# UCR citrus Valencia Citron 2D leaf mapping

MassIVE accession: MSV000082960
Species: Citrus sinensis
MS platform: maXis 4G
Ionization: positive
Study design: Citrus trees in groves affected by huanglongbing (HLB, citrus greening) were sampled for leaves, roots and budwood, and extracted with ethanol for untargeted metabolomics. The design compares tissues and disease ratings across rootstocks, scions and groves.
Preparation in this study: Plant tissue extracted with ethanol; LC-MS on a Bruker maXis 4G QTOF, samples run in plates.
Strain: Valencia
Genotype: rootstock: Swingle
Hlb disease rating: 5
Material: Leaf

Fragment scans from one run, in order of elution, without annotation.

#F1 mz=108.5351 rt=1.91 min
{[98.5114] 1000 / [87.0031] 341 / [96.0081] 105 / [89.5020] 46}

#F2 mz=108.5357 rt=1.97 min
{[104.9929] 1000 / [96.0092] 931 / [87.0029] 862 / [100.0866] 379}

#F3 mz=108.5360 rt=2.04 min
{[87.0033] 1000 / [104.0332] 296 / [95.0104] 274 / [81.0340] 252 / [99.9428] 244 / [105.0118] 193}

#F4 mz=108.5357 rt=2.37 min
{[98.5115] 1000 / [87.0030] 268 / [96.0089] 155 / [87.0524] 52 / [87.1632] 50}

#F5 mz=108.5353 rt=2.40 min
{[96.0061] 1000 / [87.0051] 569 / [77.9974] 417 / [86.0046] 292}

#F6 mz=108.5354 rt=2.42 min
{[96.0059] 1000 / [86.9980] 623 / [95.0300] 536 / [104.0368] 464 / [90.9503] 406 / [99.9470] 246 / [88.8876] 188}

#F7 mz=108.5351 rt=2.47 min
{[87.0043] 1000 / [96.0099] 825 / [95.0112] 538 / [106.0354] 425}

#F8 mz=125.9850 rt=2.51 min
{[84.9582] 1000 / [102.9673] 139 / [125.9841] 102 / [115.0290] 85 / [109.0635] 81}

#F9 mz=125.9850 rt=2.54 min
{[84.9590] 1000 / [102.9681] 145 / [81.0681] 124 / [125.9859] 86}

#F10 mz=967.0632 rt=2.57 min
{[922.0076] 1000 / [923.0128] 224 / [924.0101] 131 / [677.9648] 74 / [921.8268] 66 / [789.9966] 65 / [182.9718] 45 / [426.0807] 45 / [340.9322] 44 / [657.9844] 44 / [802.3562] 44 / [790.6891] 42 / [321.9305] 41 / [565.9561] 40 / [918.5956] 38 / [790.9940] 37 / [513.4512] 34 / [761.7294] 33 / [804.1230] 33 / [544.2961] 32 / [930.5699] 32 / [251.0679] 30}

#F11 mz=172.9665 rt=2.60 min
{[150.0122] 1000 / [84.9632] 243 / [106.9889] 198 / [148.0170] 173 / [149.9834] 158 / [163.0389] 139 / [133.9789] 134 / [168.0157] 124 / [143.9941] 119 / [155.1121] 104 / [162.0047] 104 / [156.9621] 94 / [132.0010] 79}

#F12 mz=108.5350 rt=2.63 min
{[96.0082] 1000 / [95.0093] 407 / [87.0031] 346 / [99.9453] 161}

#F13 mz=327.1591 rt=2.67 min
{[327.1545] 1000 / [271.0929] 285 / [282.8919] 161 / [255.0673] 155 / [265.0818] 124 / [241.0652] 120 / [245.8989] 120 / [251.2221] 96 / [255.1022] 96 / [244.0589] 93 / [315.0977] 93 / [83.0237] 86 / [251.8733] 86 / [320.8775] 86 / [169.1004] 79 / [180.9449] 79 / [217.0549] 76 / [233.9018] 76 / [263.9017] 76 / [305.8882] 76 / [178.0258] 72 / [259.0930] 72}

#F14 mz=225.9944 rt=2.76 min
{[184.9695] 1000 / [207.9848] 236 / [174.9715] 206 / [225.9957] 196 / [213.0342] 171 / [161.9716] 166 / [175.0363] 151 / [185.0534] 146 / [205.0597] 136 / [178.9467] 131 / [214.0565] 131 / [142.0764] 126 / [184.9452] 126 / [194.9908] 121 / [203.9785] 121 / [189.0060] 116 / [211.0700] 111 / [143.9390] 106 / [114.9571] 101 / [143.9571] 95 / [182.9889] 95 / [186.0163] 90}

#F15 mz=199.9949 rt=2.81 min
{[199.9934] 1000 / [175.9726] 465 / [158.0050] 352 / [194.9870] 310 / [185.0451] 239 / [188.9655] 235 / [176.0392] 230 / [190.0400] 230 / [176.0098] 211 / [137.1371] 193 / [166.8567] 193 / [156.9757] 178 / [140.9505] 174 / [197.0572] 174 / [106.9929] 146 / [197.9140] 131 / [194.0524] 117 / [125.0015] 108 / [158.9663] 108 / [177.0461] 108 / [141.9557] 103 / [176.9635] 99}

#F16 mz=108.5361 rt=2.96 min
{[96.0087] 1000 / [87.0030] 652 / [105.0135] 435 / [86.0087] 359 / [96.9474] 326 / [77.9998] 304 / [99.0139] 207 / [95.0090] 141}

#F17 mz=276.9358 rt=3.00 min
{[234.9499] 1000 / [235.9455] 198 / [198.9583] 188 / [254.9614] 146 / [257.9630] 146 / [252.9538] 135 / [99.9853] 125 / [258.9697] 122 / [136.0098] 118 / [102.9688] 111 / [195.9879] 111 / [180.9465] 94 / [243.9116] 90 / [237.1407] 83 / [224.9876] 69 / [229.9645] 69 / [191.0561] 66 / [183.9127] 62 / [232.0577] 62 / [236.9445] 62 / [216.9396] 59 / [248.9376] 59}

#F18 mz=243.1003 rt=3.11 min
{[243.0982] 1000 / [189.0527] 440 / [230.9287] 177 / [185.0497] 158 / [131.0465] 154 / [183.0274] 124 / [199.0388] 120 / [199.9172] 120 / [229.0880] 120 / [189.1044] 113 / [128.0628] 105 / [233.0313] 98 / [157.9954] 86 / [172.1062] 86 / [159.0483] 83 / [185.0228] 71 / [233.8366] 68 / [129.0662] 64 / [220.9588] 64 / [157.0975] 60 / [213.0512] 41}

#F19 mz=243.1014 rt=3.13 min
{[243.0987] 1000 / [189.0528] 426 / [201.0495] 167 / [131.0464] 131 / [145.0693] 113 / [215.0596] 103 / [212.0002] 99 / [132.0507] 92 / [195.0470] 92 / [173.0607] 89 / [220.0617] 89 / [152.0358] 85 / [175.0177] 85 / [159.0355] 82 / [187.1082] 82 / [129.0659] 71 / [188.0741] 71 / [186.0683] 64 / [213.0578] 64 / [228.0719] 64 / [155.0008] 57 / [187.0506] 46}

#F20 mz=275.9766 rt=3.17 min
{[234.9508] 1000 / [257.9690] 359 / [252.9651] 243 / [253.0093] 207 / [248.0012] 155 / [132.9781] 146 / [172.9787] 142 / [208.9257] 142 / [254.9553] 126 / [216.9350] 117 / [116.9310] 113 / [242.9451] 104 / [273.0647] 97 / [214.0349] 91 / [220.8970] 84 / [236.9473] 78 / [198.9293] 74 / [217.9639] 74 / [229.9863] 74 / [245.0941] 71 / [250.8656] 65 / [260.9091] 65}

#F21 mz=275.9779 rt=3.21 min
{[234.9499] 1000 / [252.9579] 471 / [257.9702] 267 / [229.9921] 264 / [250.9389] 147 / [252.9282] 129 / [259.0966] 123 / [177.9234] 105 / [107.0694] 102 / [136.0161] 102 / [251.9233] 99 / [231.9329] 93 / [213.9193] 90 / [84.9537] 87 / [215.9601] 87 / [192.9380] 84 / [216.9396] 81 / [242.9135] 81 / [260.0958] 81 / [200.9464] 78 / [230.9292] 75 / [239.9534] 75}

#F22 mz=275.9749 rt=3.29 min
{[234.9471] 1000 / [216.9387] 371 / [252.9636] 302 / [231.9380] 146 / [259.9534] 131 / [198.9236] 127 / [208.0563] 124 / [230.0880] 120 / [225.9297] 109 / [253.0077] 109 / [204.0429] 105 / [204.0146] 102 / [161.9183] 98 / [236.9477] 98 / [194.9051] 91 / [250.9489] 91 / [229.9902] 87 / [233.9734] 87 / [173.0271] 84 / [257.9659] 84 / [270.9675] 80 / [229.0883] 73}

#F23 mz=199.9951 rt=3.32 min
{[199.9959] 1000 / [176.9778] 539 / [176.0149] 403 / [158.0043] 245 / [194.9894] 234 / [140.9513] 172 / [158.9669] 161 / [131.8499] 154 / [86.9606] 125 / [125.9779] 125 / [194.0502] 125 / [146.9639] 117 / [193.9859] 110 / [178.1158] 106 / [178.9858] 92 / [185.0409] 92 / [156.0083] 84 / [159.0032] 81 / [157.9626] 77 / [168.9537] 73 / [156.9592] 70 / [181.9747] 70}

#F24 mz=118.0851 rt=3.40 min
{[118.0847] 1000 / [102.5721] 41}

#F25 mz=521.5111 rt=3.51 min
{[507.4973] 1000 / [498.4937] 567 / [438.8356] 176 / [509.9975] 151 / [507.9518] 141 / [507.9971] 138 / [266.2215] 128 / [386.9902] 125 / [438.3910] 115 / [509.9680] 109 / [332.9198] 106 / [490.8403] 99 / [507.6865] 99 / [269.0773] 96 / [414.3673] 96 / [223.9166] 93 / [501.9430] 93 / [245.9429] 90 / [440.8414] 90 / [503.4927] 90 / [339.9078] 87 / [217.8712] 83}

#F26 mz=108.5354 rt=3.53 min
{[87.0040] 1000 / [96.0096] 516 / [86.0041] 339 / [97.1051] 258}

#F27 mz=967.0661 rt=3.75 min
{[922.0061] 1000 / [923.0100] 114 / [789.9907] 105 / [921.9171] 88 / [746.5922] 62 / [924.0205] 60 / [480.1725] 50 / [321.9168] 48 / [394.2956] 41 / [648.6792] 41 / [742.7303] 41 / [922.6526] 39 / [419.0680] 38 / [421.9771] 38 / [751.4650] 38 / [577.7458] 37 / [761.2197] 37 / [771.3318] 37 / [802.7178] 37 / [890.6103] 37 / [892.5804] 35 / [924.1577] 35}

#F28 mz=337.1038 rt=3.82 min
{[337.1017] 1000 / [312.9243] 274 / [294.9088] 95 / [314.9232] 93 / [276.8864] 84 / [295.9584] 84 / [213.0977] 72 / [295.0533] 61 / [296.9103] 55 / [297.9786] 55 / [299.9177] 53 / [300.9632] 53 / [200.9229] 49 / [254.8782] 49 / [308.9012] 46 / [286.0797] 42 / [242.9171] 38 / [330.9403] 36 / [295.0174] 32 / [249.1028] 27 / [310.9081] 27}

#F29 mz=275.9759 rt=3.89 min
{[234.9530] 1000 / [257.9651] 486 / [252.9565] 366 / [254.9499] 214 / [230.0009] 189 / [258.9638] 177 / [177.0334] 139 / [231.0019] 107 / [216.9735] 104 / [248.8622] 101 / [236.9648] 98 / [242.9387] 95 / [197.9947] 91 / [230.9325] 82 / [274.1728] 82 / [204.9061] 79 / [229.0819] 79 / [235.9359] 79 / [207.1276] 76 / [251.0837] 76 / [228.9621] 73 / [211.9211] 69}

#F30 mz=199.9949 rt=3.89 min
{[199.9928] 1000 / [175.9678] 462 / [176.9800] 350 / [176.0110] 301 / [194.9904] 278 / [177.0840] 242 / [176.0360] 229 / [176.9465] 157 / [186.0481] 152 / [197.2416] 148 / [181.9907] 121 / [152.9963] 112 / [174.9909] 108 / [146.9572] 99 / [158.0019] 99 / [125.0006] 94 / [152.9511] 94 / [191.0690] 94 / [193.9830] 90 / [158.9727] 85 / [144.0536] 81 / [195.0523] 81}

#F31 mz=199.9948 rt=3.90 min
{[199.9947] 1000 / [176.9754] 456 / [176.0116] 360 / [158.0025] 349 / [194.9893] 306 / [158.9629] 257 / [181.9890] 165 / [125.0017] 146 / [175.9674] 138 / [174.9799] 130 / [106.9901] 123 / [122.9453] 119 / [182.9898] 119 / [187.0994] 107 / [135.9405] 88 / [195.0276] 88 / [175.9501] 84 / [193.9792] 84 / [135.9624] 73 / [152.9942] 69 / [167.0894] 65}

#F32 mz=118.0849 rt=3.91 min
{[118.0852] 1000 / [108.0101] 103 / [115.4964] 60}

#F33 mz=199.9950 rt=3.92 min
{[199.9955] 1000 / [176.0100] 319 / [158.9665] 289 / [194.9888] 271 / [176.0397] 233 / [175.9722] 228 / [158.0067] 220 / [176.9808] 207 / [180.9444] 181 / [198.0509] 172 / [121.0967] 125 / [164.9621] 121 / [197.0507] 116 / [187.0315] 108 / [183.1535] 99 / [194.0482] 95 / [174.9729] 91 / [97.9820] 73 / [113.9608] 73 / [121.9478] 73 / [141.0523] 73 / [116.9633] 69}

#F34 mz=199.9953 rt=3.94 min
{[199.9956] 1000 / [176.0118] 365 / [158.0043] 340 / [176.9795] 322 / [125.0041] 217 / [175.9695] 178 / [158.9662] 117 / [175.9044] 102 / [182.0720] 102 / [106.9935] 90 / [176.0736] 84 / [177.9531] 84 / [174.9688] 69 / [168.9738] 54 / [164.1103] 48 / [156.9720] 45 / [178.0040] 45}

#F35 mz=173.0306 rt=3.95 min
{[150.0138] 1000 / [132.0040] 428 / [168.0019] 181 / [161.9822] 157 / [136.9336] 138 / [168.0299] 119 / [103.0165] 109 / [126.9968] 109 / [144.0546] 109 / [130.9677] 86 / [151.0179] 86 / [162.0094] 76 / [148.9710] 71 / [102.9679] 52}

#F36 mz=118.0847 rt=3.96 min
{[118.0853] 1000 / [115.0034] 58 / [90.9008] 55}

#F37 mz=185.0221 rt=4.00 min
{[142.9846] 1000 / [181.1252] 269 / [151.9149] 204 / [167.0714] 189 / [138.9492] 184 / [172.9645] 184 / [163.1129] 174 / [174.9749] 169 / [154.0145] 149 / [133.9774] 139 / [163.9606] 134 / [173.0166] 129 / [160.9588] 124 / [135.1514] 114 / [161.0174] 109 / [180.0161] 109}

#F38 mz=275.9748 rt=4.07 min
{[234.9510] 1000 / [252.9606] 332 / [239.9395] 323 / [229.9928] 265 / [257.9806] 193 / [253.0043] 185 / [234.8591] 151 / [198.9302] 147 / [213.9402] 143 / [216.9443] 143 / [213.9172] 134 / [247.0281] 134 / [204.0451] 122 / [212.9241] 118 / [207.9123] 97 / [251.9709] 97 / [248.0041] 92 / [270.9226] 88 / [184.9820] 84 / [194.9059] 80 / [214.9116] 80 / [232.9264] 80}

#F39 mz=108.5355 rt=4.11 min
{[98.5104] 1000 / [96.0082] 356 / [106.5059] 146 / [95.0070] 128 / [97.5142] 128 / [87.0032] 119}

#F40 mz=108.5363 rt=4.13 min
{[96.0084] 1000 / [87.0031] 570 / [98.9995] 360 / [95.0310] 314}

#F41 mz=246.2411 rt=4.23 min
{[246.2399] 1000 / [189.0534] 129 / [219.0761] 124 / [227.1814] 87 / [106.0870] 79 / [137.9728] 79 / [176.0746] 77 / [203.0674] 77 / [128.8545] 69 / [240.9498] 69 / [147.0425] 64 / [236.9591] 64 / [244.1026] 62 / [190.0598] 54 / [211.1357] 52 / [187.0410] 45 / [229.0910] 40 / [228.2350] 37}

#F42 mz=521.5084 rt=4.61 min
{[507.4897] 1000 / [498.4953] 572 / [395.4733] 254 / [403.8632] 169 / [436.8496] 169 / [267.0943] 148 / [339.9852] 136 / [436.8072] 136 / [519.0001] 136 / [407.8262] 131 / [450.3235] 131 / [345.2624] 123 / [373.3293] 123 / [139.0190] 119 / [291.8948] 119 / [424.3192] 119 / [430.8498] 119 / [438.4384] 119 / [486.8639] 119 / [396.8468] 114 / [498.9935] 110 / [247.9320] 106}

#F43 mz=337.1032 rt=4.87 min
{[337.1047] 1000 / [286.9996] 118 / [312.9317] 116 / [308.9200] 110 / [276.9115] 102 / [254.7209] 91 / [290.8967] 88 / [251.0194] 80 / [274.9441] 80 / [248.9336] 74 / [299.0829] 74 / [330.9259] 74 / [294.9272] 72 / [304.9339] 69 / [314.9257] 61 / [326.9240] 58 / [151.0889] 55 / [310.9096] 55 / [334.0823] 52 / [200.0433] 47 / [277.1384] 44 / [294.0688] 41}

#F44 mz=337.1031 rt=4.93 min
{[337.1045] 1000 / [308.9058] 134 / [312.9365] 127 / [294.9134] 78 / [248.9288] 50 / [309.8986] 50 / [158.9937] 49 / [294.2385] 49 / [297.3349] 49 / [298.8758] 45 / [296.9147] 43 / [290.8838] 42 / [315.1272] 42 / [316.8839] 42 / [254.8725] 36 / [295.9223] 33 / [196.0332] 31 / [217.0061] 31 / [277.9099] 30 / [291.0677] 30 / [335.1639] 30 / [326.9238] 28}

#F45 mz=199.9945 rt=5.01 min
{[199.9944] 1000 / [176.9794] 542 / [176.0408] 275 / [176.0073] 260 / [157.9993] 252 / [194.9894] 178 / [158.9691] 151 / [182.9787] 128 / [186.0457] 120 / [177.0492] 116 / [124.9987] 109 / [181.9865] 109 / [159.0780] 105 / [174.9727] 101 / [177.0177] 93 / [168.0412] 89 / [102.9670] 85 / [153.9749] 78 / [145.0644] 74 / [188.9697] 74 / [189.9724] 74 / [196.9872] 66}

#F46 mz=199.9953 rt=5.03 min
{[199.9944] 1000 / [176.9769] 621 / [157.9979] 513 / [177.9787] 258 / [176.0435] 254 / [176.0122] 229 / [175.9780] 200 / [194.9879] 183 / [153.9601] 146 / [181.9848] 137 / [158.9674] 133 / [192.9921] 129 / [197.0588] 129 / [161.9597] 117 / [138.9982] 112 / [179.0215] 112 / [168.9662] 108 / [185.0447] 108 / [106.9924] 100 / [122.0439] 100 / [172.0874] 100 / [98.9837] 92}

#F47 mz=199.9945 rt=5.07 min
{[199.9951] 1000 / [194.9888] 323 / [176.9773] 250 / [167.0421] 159 / [176.0418] 149 / [175.9684] 125 / [178.0252] 104 / [176.0073] 94 / [194.0529] 91 / [104.0422] 79 / [163.9323] 79 / [154.0782] 76 / [135.0081] 73 / [160.9666] 58 / [115.9585] 55}

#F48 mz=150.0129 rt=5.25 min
{[150.0134] 1000 / [132.0004] 375 / [128.0168] 371 / [138.0003] 192 / [131.9603] 157 / [78.9842] 127 / [99.0421] 109 / [110.0034] 109 / [132.0865] 100 / [146.0254] 96 / [122.0167] 74}

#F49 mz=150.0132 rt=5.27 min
{[150.0121] 1000 / [131.0056] 138 / [126.9962] 129 / [128.0210] 106 / [132.0047] 97 / [105.0316] 65 / [134.0606] 55}

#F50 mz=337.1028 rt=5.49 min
{[337.0997] 1000 / [294.9116] 229 / [314.9275] 167 / [290.9073] 109 / [296.9132] 109 / [265.0305] 103 / [299.8991] 103 / [149.0557] 94 / [308.9105] 85 / [335.0207] 82 / [266.9564] 65 / [300.9077] 65 / [244.8614] 62 / [297.8882] 62 / [297.9141] 62 / [313.9068] 62 / [81.0675] 59 / [133.0707] 59 / [319.0686] 59 / [265.1064] 56 / [307.9075] 56 / [312.9264] 56}

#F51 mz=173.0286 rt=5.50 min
{[150.0123] 1000 / [122.0176] 364 / [109.1061] 200 / [133.9343] 155 / [85.9599] 127 / [131.9278] 118 / [124.0168] 114 / [170.0391] 114 / [148.9751] 95 / [151.0206] 95 / [173.0282] 91 / [132.0036] 82}

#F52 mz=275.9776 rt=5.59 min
{[234.9522] 1000 / [274.2679] 847 / [252.9609] 504 / [229.9914] 275 / [236.9382] 230 / [257.9662] 207 / [216.9451] 198 / [99.9827] 185 / [239.9357] 171 / [253.0057] 162 / [152.9488] 158 / [230.9278] 135 / [240.9741] 131 / [190.9651] 126 / [219.0278] 126 / [228.9435] 122 / [229.0112] 108 / [232.9242] 108 / [260.0939] 108 / [266.9644] 104 / [229.0682] 90 / [231.9302] 90}

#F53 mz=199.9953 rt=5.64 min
{[199.9958] 1000 / [176.9801] 393 / [176.0181] 285 / [174.9732] 182 / [159.0380] 173 / [157.9883] 145 / [186.0569] 126 / [140.9403] 122 / [158.9670] 122 / [163.0443] 122 / [140.0656] 117 / [140.9592] 117 / [194.9958] 112 / [124.9967] 103 / [176.0436] 93 / [139.9658] 70 / [184.8586] 65 / [106.9627] 51}

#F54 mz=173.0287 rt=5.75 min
{[150.0122] 1000 / [132.0027] 353 / [149.0229] 172 / [170.0849] 142 / [133.0069] 130 / [106.9902] 88 / [156.9620] 88 / [133.9272] 80 / [161.9922] 54}

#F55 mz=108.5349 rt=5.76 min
{[98.5113] 1000 / [96.0113] 289 / [105.0142] 129 / [95.0110] 111 / [86.5050] 93 / [97.5104] 79}

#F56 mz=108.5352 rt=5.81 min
{[96.0094] 1000 / [87.0031] 718 / [95.0060] 676 / [77.9961] 352}

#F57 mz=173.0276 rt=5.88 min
{[150.0135] 1000 / [151.9357] 169 / [170.0439] 122 / [149.0252] 110 / [132.0034] 102 / [133.9775] 94 / [135.0065] 94 / [161.9869] 94 / [148.9733] 83 / [115.9550] 71}

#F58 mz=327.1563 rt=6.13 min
{[327.1536] 1000 / [271.0925] 239 / [297.1023] 203 / [239.0669] 179 / [260.1033] 153 / [285.0874] 123 / [304.0856] 123 / [285.1150] 110 / [288.2516] 110 / [315.0938] 103 / [145.0501] 100 / [251.9306] 100 / [105.0194] 93 / [253.0824] 90 / [297.2060] 90 / [259.1005] 83 / [293.9174] 83 / [199.9403] 80 / [241.0391] 76 / [303.9460] 76 / [273.1132] 73 / [312.9025] 73}

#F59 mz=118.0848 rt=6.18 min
{[118.0856] 1000 / [107.0022] 130 / [100.1124] 82}

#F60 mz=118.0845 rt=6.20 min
{[118.0843] 1000 / [100.1101] 111 / [78.9854] 53}

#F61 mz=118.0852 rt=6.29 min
{[118.0858] 1000 / [118.1222] 285}

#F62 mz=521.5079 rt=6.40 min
{[498.4898] 1000 / [507.4940] 583 / [499.0070] 272 / [509.9920] 243 / [449.8412] 223 / [395.4881] 209 / [506.8159] 199 / [281.0784] 184 / [430.7530] 180 / [495.8098] 175 / [341.9344] 165 / [429.3356] 165 / [485.3427] 165 / [406.3664] 160 / [500.9932] 160 / [308.9172] 155 / [265.0633] 151 / [395.9796] 141 / [177.0157] 136 / [285.1140] 136 / [469.1475] 136 / [332.9857] 131}

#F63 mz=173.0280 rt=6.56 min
{[150.0125] 1000 / [122.0173] 368 / [156.9587] 165 / [154.0791] 160 / [131.9997] 156 / [170.9403] 151 / [140.0069] 127 / [132.8404] 118 / [157.0632] 118 / [136.9998] 113 / [115.0351] 109 / [148.0177] 109 / [160.9964] 109 / [125.9837] 90 / [168.0173] 90 / [116.9704] 85}
